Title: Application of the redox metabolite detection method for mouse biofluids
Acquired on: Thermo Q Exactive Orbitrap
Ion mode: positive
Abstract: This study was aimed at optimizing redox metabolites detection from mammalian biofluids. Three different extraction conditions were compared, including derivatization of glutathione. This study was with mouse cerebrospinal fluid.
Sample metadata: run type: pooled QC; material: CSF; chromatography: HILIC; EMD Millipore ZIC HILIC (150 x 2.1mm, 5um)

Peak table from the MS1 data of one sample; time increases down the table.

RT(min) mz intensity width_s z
9.52 218.895 2.3e4 35 -
9.52 116.107 2.1e4 47 -
9.52 431.384 1.9e4 8 -
9.52 432.237 1.8e4 11 -
9.52 189.122 1.7e4 12 -
9.52 179.091 1.4e4 15 -
9.52 210.185 1.3e4 17 -
9.52 118.050 1.3e4 23 -
9.55 227.114 2.3e4 17 -
9.55 157.028 1.8e4 32 -
9.55 275.164 1.8e4 39 -
9.55 220.919 1.8e4 26 -
9.55 155.047 1.8e4 32 -
9.55 187.133 1.8e4 62 -
9.55 175.131 1.7e4 8 -
9.55 202.068 1.7e4 20 -
9.55 124.076 1.4e4 12 -
9.55 309.226 1.3e4 11 -
9.55 174.112 1.2e4 12 -
9.57 166.064 2.4e4 85 -
9.57 221.074 1.9e4 50 -
9.57 118.065 1.4e4 15 -
9.60 182.024 2.3e4 32 -
9.60 535.264 1.7e4 31 -
9.60 243.965 1.7e4 9 -
9.60 129.127 1.1e4 24 -
9.63 150.014 2.8e4 15 -
9.63 550.216 2.8e4 57 -
9.63 159.065 2.7e4 44 -
9.63 344.891 2.6e4 38 -
9.63 308.885 2.6e4 29 -
9.63 106.050 2.4e4 14 -
9.63 422.868 2.0e4 27 -
9.63 250.891 1.4e4 27 -
9.63 238.164 1.3e4 12 -
9.65 374.903 3.0e4 35 -
9.65 394.352 2.4e4 32 -
9.65 278.902 2.3e4 35 -
9.65 137.096 2.1e4 29 -
9.65 163.112 1.8e4 63 -
9.65 212.164 1.7e4 30 -
9.65 200.201 1.6e4 26 -
9.68 304.899 3.2e4 46 -
9.68 215.164 2.4e4 142 -
9.68 145.122 2.0e4 50 -
9.68 374.856 1.4e4 17 -
9.70 218.936 2.4e4 30 -
9.70 539.163 2.4e4 62 -
9.70 236.897 2.4e4 32 -
9.70 126.055 2.1e4 54 -
9.70 289.273 2.0e4 18 -
9.70 87.044 2.0e4 41 -
9.70 340.881 1.9e4 24 -
9.70 156.149 1.6e4 17 -
9.70 130.065 1.5e4 17 -
9.70 121.086 1.4e4 9 -
9.73 226.936 3.1e4 36 -
9.73 400.886 2.1e4 35 -
9.73 557.245 2.0e4 62 -
9.73 244.190 2.0e4 50 -
9.73 150.091 1.7e4 38 -
9.73 144.102 1.6e4 29 -
9.73 207.174 1.6e4 11 -
9.73 112.076 1.5e4 17 -
9.73 124.097 1.2e4 9 -
9.75 424.363 2.4e4 49 -
9.75 382.876 1.9e4 32 -
9.75 182.009 1.7e4 28 -
9.78 183.149 2.7e4 83 -
9.78 195.138 2.3e4 53 -
9.78 72.081 2.3e4 102 -
9.78 326.146 2.3e4 44 -
9.78 306.300 2.0e4 9 -
9.78 128.071 1.8e4 34 -
9.78 197.008 1.8e4 43 -
9.78 708.486 1.7e4 21 -
9.78 425.287 1.6e4 18 -
9.78 165.068 1.6e4 9 -
9.78 314.146 1.6e4 24 -
9.78 308.279 1.5e4 18 -
9.78 164.128 1.4e4 15 -
9.78 400.349 1.3e4 17 -
9.78 275.258 1.2e4 6 -
9.78 155.070 1.2e4 11 -
9.80 266.914 2.2e4 38 -
9.80 133.101 1.9e4 35 -
9.80 263.087 1.9e4 12 -
9.80 137.060 1.6e4 21 -
9.80 171.153 1.4e4 15 -
9.80 83.085 1.2e4 17 -
9.83 168.138 2.2e4 47 -
9.83 120.089 2.1e4 11 -
9.83 236.172 2.0e4 15 -
9.83 242.914 1.9e4 35 -
9.83 196.126 1.6e4 17 -
9.83 220.133 1.5e4 17 -
9.83 371.100 1.3e4 15 -
9.85 131.107 2.4e4 17 -
9.85 159.149 2.4e4 78 -
9.85 202.933 2.3e4 30 -
9.85 223.096 2.1e4 64 -
9.85 169.170 2.0e4 42 -
9.85 140.107 1.6e4 6 -
9.85 297.960 1.5e4 18 -
9.85 170.117 1.2e4 6 -
9.88 159.076 3.0e4 15 -
9.88 198.085 2.3e4 16 -
9.88 195.974 1.8e4 20 -
9.88 227.200 1.5e4 24 -
9.88 336.104 1.5e4 9 -
9.88 108.081 1.4e4 14 -
9.88 118.123 1.2e4 17 -
9.90 130.933 3.0e4 49 -
9.90 124.040 2.9e4 102 -
9.90 165.091 2.1e4 51 -
9.90 217.180 1.7e4 14 -
9.90 143.154 1.4e4 12 -
9.90 173.118 1.3e4 14 -
9.93 121.086 1.8e4 18 -
9.93 116.016 1.8e4 16 -
9.93 116.071 1.3e4 19 -
9.93 154.122 1.2e4 11 -
9.95 141.139 3.1e4 53 -
9.95 131.118 2.5e4 42 -
9.95 252.123 2.2e4 8 -
9.95 760.218 2.0e4 50 -
9.95 116.002 1.8e4 37 -
9.95 372.318 1.5e4 17 -
9.98 196.133 2.1e4 42 -
9.98 832.238 1.9e4 27 -
9.98 179.128 1.6e4 17 -
9.98 284.294 1.5e4 29 -
9.98 375.937 1.5e4 11 -
10.00 597.999 2.6e4 25 -
10.00 167.081 2.4e4 63 -
10.00 274.944 2.1e4 30 -
10.00 210.061 2.0e4 10 -
10.00 309.226 1.8e4 8 -
10.00 185.165 1.8e4 8 -
10.00 273.960 1.8e4 16 -
10.00 214.990 1.5e4 16 -
10.04 358.980 2.5e4 49 -
10.04 452.010 2.2e4 18 -
10.04 253.066 2.2e4 25 -
10.04 291.252 1.4e4 15 -
10.08 230.955 1.7e4 16 -
10.11 382.989 3.2e4 23 -
10.11 270.982 3.0e4 20 -
10.11 228.018 2.9e4 31 -
10.11 298.972 2.9e4 38 -
10.11 234.022 2.1e4 34 -
10.11 340.971 1.8e4 10 -
10.11 400.999 1.7e4 13 -
10.15 212.043 3.1e4 9 -
10.15 140.126 2.8e4 105 -
10.15 258.980 2.6e4 31 -
10.15 367.011 2.5e4 21 -
10.15 276.977 2.5e4 39 -
10.15 74.098 2.4e4 31 -
10.15 280.961 2.2e4 26 -
10.15 120.089 2.2e4 9 -
10.15 250.050 2.1e4 41 -
10.15 128.071 1.8e4 13 -
10.15 150.128 1.4e4 11 -
10.18 167.154 3.1e4 52 -
10.18 332.005 2.8e4 48 -
10.18 183.101 2.8e4 15 -
10.18 117.102 2.5e4 11 -
10.18 449.366 2.2e4 9 -
10.18 760.218 2.0e4 11 -
10.18 232.988 1.9e4 20 -
10.18 140.118 1.6e4 9 -
10.18 195.138 1.6e4 13 -
10.18 252.963 1.3e4 9 -
10.22 148.025 2.1e4 26 -
10.22 144.102 1.9e4 11 -
10.22 131.118 1.8e4 13 -
10.22 170.117 1.6e4 20 -
10.22 304.299 1.6e4 11 -
10.22 293.174 1.6e4 21 -
10.26 208.973 3.0e4 24 -
10.26 212.953 2.8e4 33 -
10.26 230.955 2.3e4 15 -
10.26 465.376 2.1e4 33 -
10.26 198.014 2.0e4 29 -
10.26 126.055 1.7e4 11 -
10.29 305.268 2.0e4 9 -
10.29 121.040 1.6e4 9 -
10.29 187.096 1.6e4 9 -
10.29 211.200 1.6e4 9 -
10.29 118.065 1.6e4 11 -
10.33 191.128 2.6e4 22 -
10.33 686.200 2.5e4 20 -
10.33 178.123 2.0e4 20 -
10.33 116.107 2.0e4 20 -
10.37 296.926 2.4e4 81 -
10.37 251.070 2.3e4 15 -
10.37 179.128 2.0e4 24 -
10.37 129.091 1.8e4 11 -
10.37 213.185 1.7e4 15 -
